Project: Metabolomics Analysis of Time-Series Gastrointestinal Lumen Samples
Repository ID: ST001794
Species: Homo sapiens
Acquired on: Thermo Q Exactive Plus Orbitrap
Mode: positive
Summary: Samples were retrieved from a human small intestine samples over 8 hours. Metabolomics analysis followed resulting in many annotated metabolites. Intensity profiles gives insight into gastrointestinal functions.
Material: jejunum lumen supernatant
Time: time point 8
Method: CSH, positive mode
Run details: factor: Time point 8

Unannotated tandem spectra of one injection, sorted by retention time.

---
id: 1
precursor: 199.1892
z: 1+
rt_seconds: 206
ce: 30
mz_array: [199.1894,74.0965,100.0759]
intensity_array: [1000,9,7]

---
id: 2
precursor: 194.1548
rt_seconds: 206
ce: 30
mz_array: [194.1546,135.0445,98.0603]
intensity_array: [1000,38,10]

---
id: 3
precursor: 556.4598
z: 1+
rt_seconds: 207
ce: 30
mz_array: [492.3237,493.3985,310.2128,317.7098]
intensity_array: [1000,807,802,756]

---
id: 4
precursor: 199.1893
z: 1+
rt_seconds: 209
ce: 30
mz_array: [199.1894,74.0966,83.0856]
intensity_array: [1000,9,8]

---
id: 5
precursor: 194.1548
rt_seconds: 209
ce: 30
mz_array: [194.1546,135.0445,98.0603]
intensity_array: [1000,40,12]

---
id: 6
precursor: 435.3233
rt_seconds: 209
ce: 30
mz_array: [227.6297,255.9506]
intensity_array: [1000,953]

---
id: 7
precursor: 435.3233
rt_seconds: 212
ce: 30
mz_array: [197.5159,102.3237,228.7374,90.9768,184.0688,306.3888]
intensity_array: [1000,187,175,169,158,157]

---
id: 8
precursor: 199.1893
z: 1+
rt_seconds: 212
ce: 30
mz_array: [199.1894,74.0965,100.0759]
intensity_array: [1000,10,6]

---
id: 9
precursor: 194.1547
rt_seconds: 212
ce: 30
mz_array: [194.1546,135.0445,98.0602]
intensity_array: [1000,48,9]

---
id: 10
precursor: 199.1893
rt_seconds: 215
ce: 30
mz_array: [199.1894,74.0966,83.0857]
intensity_array: [1000,10,7]

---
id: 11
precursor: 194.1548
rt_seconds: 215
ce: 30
mz_array: [194.1547,135.0446,98.0602]
intensity_array: [1000,41,9]

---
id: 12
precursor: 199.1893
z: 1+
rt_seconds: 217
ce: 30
mz_array: [199.1894,74.0967,100.0761]
intensity_array: [1000,10,7]

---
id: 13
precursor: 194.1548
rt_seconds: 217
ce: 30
mz_array: [194.1547,135.0445,98.0602]
intensity_array: [1000,40,9]

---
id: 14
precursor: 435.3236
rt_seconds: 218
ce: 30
mz_array: [90.9773,368.7401,183.3265,140.8574,321.5007]
intensity_array: [1000,991,978,921,878]

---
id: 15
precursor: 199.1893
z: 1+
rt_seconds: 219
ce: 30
mz_array: [199.1894,74.0966,83.0857]
intensity_array: [1000,8,6]

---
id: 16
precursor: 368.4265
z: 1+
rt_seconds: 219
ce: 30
mz_array: [368.4264,92.1024,92.1088]
intensity_array: [1000,7,7]

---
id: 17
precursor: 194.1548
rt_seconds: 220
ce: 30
mz_array: [194.1546,135.0443,98.0605]
intensity_array: [1000,40,9]

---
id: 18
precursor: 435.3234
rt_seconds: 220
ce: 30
mz_array: [304.1740,295.3228,385.6304,99.6845,300.4979,96.7069,89.7056]
intensity_array: [1000,253,251,236,236,222,203]

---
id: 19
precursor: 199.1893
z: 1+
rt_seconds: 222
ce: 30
mz_array: [199.1895,74.0967,83.0857]
intensity_array: [1000,10,7]

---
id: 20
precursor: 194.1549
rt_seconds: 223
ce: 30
mz_array: [194.1547,135.0446,98.0603]
intensity_array: [1000,48,9]

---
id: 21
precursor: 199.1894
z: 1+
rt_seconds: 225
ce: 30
mz_array: [199.1895,74.0967]
intensity_array: [1000,9]

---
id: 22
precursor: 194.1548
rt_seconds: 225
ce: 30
mz_array: [194.1547,135.0445,104.0707,98.0605]
intensity_array: [1000,55,12,8]

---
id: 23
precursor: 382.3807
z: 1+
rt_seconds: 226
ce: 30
mz_array: [202.5583,106.3342]
intensity_array: [1000,806]

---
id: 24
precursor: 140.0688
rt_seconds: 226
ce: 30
mz_array: [140.0687,74.0967,114.0897,108.9893]
intensity_array: [1000,512,99,28]

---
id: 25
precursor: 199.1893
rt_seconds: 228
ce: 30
mz_array: [199.1894,74.0967,100.0760]
intensity_array: [1000,9,7]

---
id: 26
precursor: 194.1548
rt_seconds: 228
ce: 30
mz_array: [194.1546,135.0445,98.0603,104.0712]
intensity_array: [1000,53,10,8]

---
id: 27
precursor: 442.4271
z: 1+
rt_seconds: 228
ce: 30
mz_array: [200.9019,95.0726,134.9322]
intensity_array: [1000,317,298]

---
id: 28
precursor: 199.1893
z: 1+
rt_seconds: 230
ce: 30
mz_array: [199.1895,74.0965]
intensity_array: [1000,11]

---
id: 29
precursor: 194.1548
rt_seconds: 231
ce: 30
mz_array: [194.1547,135.0445,98.0603]
intensity_array: [1000,45,12]

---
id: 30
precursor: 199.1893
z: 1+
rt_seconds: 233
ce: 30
mz_array: [199.1894,74.0968]
intensity_array: [1000,10]
